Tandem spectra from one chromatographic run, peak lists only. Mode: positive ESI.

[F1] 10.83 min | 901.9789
m/e,relative abundance
599.496,20
600.503,58
601.516,493
602.519,1000
603.532,269
604.535,551
628.533,22
866.767,24
884.773,216

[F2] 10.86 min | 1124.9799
m/e,relative abundance
571.465,64
573.483,44
575.497,77
577.514,52
597.482,49
599.504,42
601.513,63
603.528,38
825.692,153
827.710,155
851.707,200
853.726,147
879.737,44
1124.970,1000

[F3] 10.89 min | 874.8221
m/e,relative abundance
263.236,26
575.502,1000
576.506,28
577.517,780
601.517,856
603.533,250
839.747,21
857.757,148

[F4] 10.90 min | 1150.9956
m/e,relative abundance
571.466,25
573.485,43
575.500,77
577.513,33
597.487,61
599.500,53
601.518,50
603.534,30
851.709,159
853.726,237
855.742,49
877.723,130
879.740,68
1150.989,1000

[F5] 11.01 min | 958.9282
m/e,relative abundance
575.502,193
577.518,63
601.518,259
603.531,594
605.548,99
629.548,169
631.563,605
633.579,130
657.580,260
659.593,1000
661.610,445
685.610,222
687.626,76
941.850,210

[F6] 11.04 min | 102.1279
m/e,relative abundance
57.073,9
58.069,67
60.048,239
60.085,340
72.083,17
74.099,49
102.129,1000

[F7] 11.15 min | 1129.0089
m/e,relative abundance
261.222,28
549.484,30
551.501,30
573.485,169
575.501,178
577.516,189
599.501,177
601.516,95
603.529,78
829.727,101
837.729,53
855.739,607
857.757,33
1129.006,1000

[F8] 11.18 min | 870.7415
m/e,relative abundance
261.224,62
571.464,135
571.492,38
573.486,1000
575.504,494
597.488,307
599.501,461
599.532,49
601.519,98
614.518,81
685.585,38
797.770,41
852.734,46
853.727,585

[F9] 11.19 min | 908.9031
m/e,relative abundance
523.469,38
551.502,68
579.533,184
607.563,1000
635.595,270
663.625,48

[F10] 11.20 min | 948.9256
m/e,relative abundance
576.506,100
577.516,776
579.533,95
605.544,232
619.560,150
633.579,102
647.594,426
648.598,140
649.610,1000
650.616,124
651.616,166
661.609,79
674.612,97
675.627,872

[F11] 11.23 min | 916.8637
m/e,relative abundance
573.482,45
589.555,86
591.566,52
601.516,145
603.532,70
617.584,662
619.600,990
629.548,48
631.560,49
643.602,96
645.616,265
671.630,55
899.840,265
916.861,1000

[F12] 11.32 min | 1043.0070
m/e,relative abundance
74.098,70
100.113,189
504.513,64
522.523,133
758.734,139
760.750,703
778.757,80
786.766,1000
788.780,59
804.773,98
1025.912,104

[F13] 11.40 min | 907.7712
m/e,relative abundance
575.501,17
578.526,28
601.513,7
603.530,17
605.550,68
606.551,130
607.565,59
607.607,9
608.567,76
625.510,21
634.574,17
635.592,7
904.884,8
907.771,1000

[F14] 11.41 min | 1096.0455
m/e,relative abundance
100.111,347
783.730,477
811.794,404
813.799,1000
814.786,891
839.779,247
839.814,329
841.789,165
841.808,717
841.845,165
867.843,334
1030.845,364
1078.888,186
1078.936,559

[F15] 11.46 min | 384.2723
m/e,relative abundance
73.030,240
77.042,29
88.115,62
101.062,22
121.065,115
165.093,71
227.130,386
255.117,132
255.130,218
301.124,57
384.276,1000

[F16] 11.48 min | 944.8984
m/e,relative abundance
88.113,53
575.499,52
577.513,29
587.539,22
601.515,140
603.535,32
645.616,672
647.632,835
659.591,17
671.634,154
673.645,186
927.869,201
944.890,1000

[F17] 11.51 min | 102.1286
m/e,relative abundance
53.005,9
58.067,99
60.048,221
60.084,366
74.099,47
102.129,1000

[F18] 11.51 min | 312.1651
m/e,relative abundance
73.030,199
87.046,40
89.066,123
121.057,24
133.085,100
165.053,56
183.102,426
183.148,29
221.119,161
239.140,185
239.155,235
267.139,284
295.174,75
312.165,1000

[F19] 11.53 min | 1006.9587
m/e,relative abundance
88.113,55
606.534,55
664.645,29
704.672,40
706.674,99
707.687,20
708.671,50
993.834,59
993.884,343
993.922,24
1003.731,36
1006.959,1000

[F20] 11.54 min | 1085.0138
m/e,relative abundance
88.113,109
114.065,5
603.502,5
603.533,23
689.650,31
1085.012,1000

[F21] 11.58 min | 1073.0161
m/e,relative abundance
88.113,15
100.113,12
101.111,5
102.129,102
1073.011,1000

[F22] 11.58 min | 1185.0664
m/e,relative abundance
599.502,17
601.516,241
603.532,163
605.549,171
607.567,15
629.550,23
631.564,31
633.579,12
867.780,16
883.768,123
885.785,181
911.807,65
1168.040,23
1185.071,1000

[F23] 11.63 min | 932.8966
m/e,relative abundance
575.504,72
577.518,47
603.534,363
604.535,66
605.548,295
631.564,344
632.570,103
633.581,1000
634.586,27
635.628,286
647.631,31
659.617,183
661.646,119
915.852,96

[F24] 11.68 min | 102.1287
m/e,relative abundance
58.067,79
60.048,178
60.085,420
72.082,15
74.099,41
102.130,1000

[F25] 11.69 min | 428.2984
m/e,relative abundance
57.073,14
60.088,21
88.114,236
89.061,25
102.129,420
121.065,64
135.082,31
165.092,34
177.123,48
271.152,334
277.223,15
299.145,116
299.161,15
428.302,1000

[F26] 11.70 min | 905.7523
m/e,relative abundance
577.524,11
578.518,21
602.530,11
603.530,96
604.533,194
605.549,198
606.550,290
607.562,15
608.561,12
623.493,18
631.564,13
632.564,26
888.804,11
905.758,1000

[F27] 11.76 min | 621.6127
m/e,relative abundance
89.062,30
102.129,32
133.084,37
309.184,14
534.334,83
604.410,157
621.611,1000

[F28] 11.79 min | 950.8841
m/e,relative abundance
337.278,35
369.350,205
601.522,41
603.535,145
649.518,41
649.586,129
651.537,170
651.605,544
653.546,48
653.622,114
677.617,58
933.790,61
933.833,41
950.878,1000

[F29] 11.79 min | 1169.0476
m/e,relative abundance
589.544,31
601.514,28
603.533,440
629.539,18
867.759,56
868.838,18
869.770,165
869.849,45
871.767,64
895.758,29
895.790,18
1152.023,29
1152.101,89
1169.055,1000

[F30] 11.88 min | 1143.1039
m/e,relative abundance
565.556,88
575.506,200
577.518,301
601.516,178
603.532,451
757.723,90
843.783,96
843.829,450
857.763,162
868.850,177
869.853,692
871.868,114
885.788,90
1126.092,1000

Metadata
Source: Homo sapiens
Study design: Study of how chronic exercise training and an acute exercise session affect metabolic risk factors and adipose tissue in overweight adults. Adipose tissue was sampled before and one hour after a 1 h exercise session. Pooled plasma, lipid standards and experiment pools serve as controls.
Treatment: before acute exercise
Material: subcutaneous adipose tissue
Method: QTOF positive mode
Dataset: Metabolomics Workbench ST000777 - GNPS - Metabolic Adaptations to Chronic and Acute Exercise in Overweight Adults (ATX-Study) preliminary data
